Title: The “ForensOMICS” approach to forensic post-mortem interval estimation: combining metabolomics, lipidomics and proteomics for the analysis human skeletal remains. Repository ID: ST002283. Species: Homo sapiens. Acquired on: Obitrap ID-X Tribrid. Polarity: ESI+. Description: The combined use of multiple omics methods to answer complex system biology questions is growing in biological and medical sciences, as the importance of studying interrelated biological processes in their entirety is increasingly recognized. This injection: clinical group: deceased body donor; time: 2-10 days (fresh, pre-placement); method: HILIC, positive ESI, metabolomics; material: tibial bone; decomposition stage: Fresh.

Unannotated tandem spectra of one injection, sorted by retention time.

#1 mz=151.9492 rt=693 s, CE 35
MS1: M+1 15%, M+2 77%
#m/z (Th)|Abund
107.9594|100
134.0592|95
85.9917|63

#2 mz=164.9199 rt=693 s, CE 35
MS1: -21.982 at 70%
#m/z (Th)|Abund
147.3535|100
147.3447|90
147.3636|82
147.3353|73
147.3735|58
147.3813|51
58.0284|49
92.7203|49
68.0992|45
107.6568|44

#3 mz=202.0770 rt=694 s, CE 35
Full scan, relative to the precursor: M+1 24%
#m/z (Th)|Abund
202.0769|100
127.8602|4
102.0908|4
72.9057|3
103.0089|3
121.0233|3

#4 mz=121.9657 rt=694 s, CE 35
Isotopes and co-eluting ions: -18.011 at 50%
#m/z (Th)|Abund
93.0567|100
94.0647|98
80.0490|92

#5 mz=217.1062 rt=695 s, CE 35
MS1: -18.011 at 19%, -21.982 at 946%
#m/z (Th)|Abund
155.0698|100
80.9475|92
83.0487|55
147.1017|43
164.8583|41
57.9745|39

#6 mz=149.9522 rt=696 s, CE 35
#m/z (Th)|Abund
105.9623|100
66.8814|31
135.1628|29
50.8951|29
52.0181|28
98.9923|27

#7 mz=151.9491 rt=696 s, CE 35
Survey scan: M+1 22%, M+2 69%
#m/z (Th)|Abund
115.9517|100
107.9594|94
145.9551|94
89.9733|92
90.0297|92
102.1422|85
129.0595|85
122.9991|81

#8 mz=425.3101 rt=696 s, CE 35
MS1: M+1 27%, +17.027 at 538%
#m/z (Th)|Abund
90.9760|100
387.0200|83
288.9225|77
153.1317|74
114.9044|73
67.0439|73
239.8732|72
176.7850|72
255.9995|71

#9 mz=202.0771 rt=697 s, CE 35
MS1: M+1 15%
#m/z (Th)|Abund
202.0768|100
98.0273|3
171.8614|3
65.8923|3
58.9757|3

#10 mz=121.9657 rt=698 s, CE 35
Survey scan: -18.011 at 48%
#m/z (Th)|Abund
94.0648|100
74.0967|83

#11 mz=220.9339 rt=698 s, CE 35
#m/z (Th)|Abund
90.9761|100
117.0695|24
71.0970|23
158.0263|22
214.0497|19
75.0120|18

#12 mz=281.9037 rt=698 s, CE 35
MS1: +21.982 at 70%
#m/z (Th)|Abund
90.9763|100
159.9351|48
207.1455|46
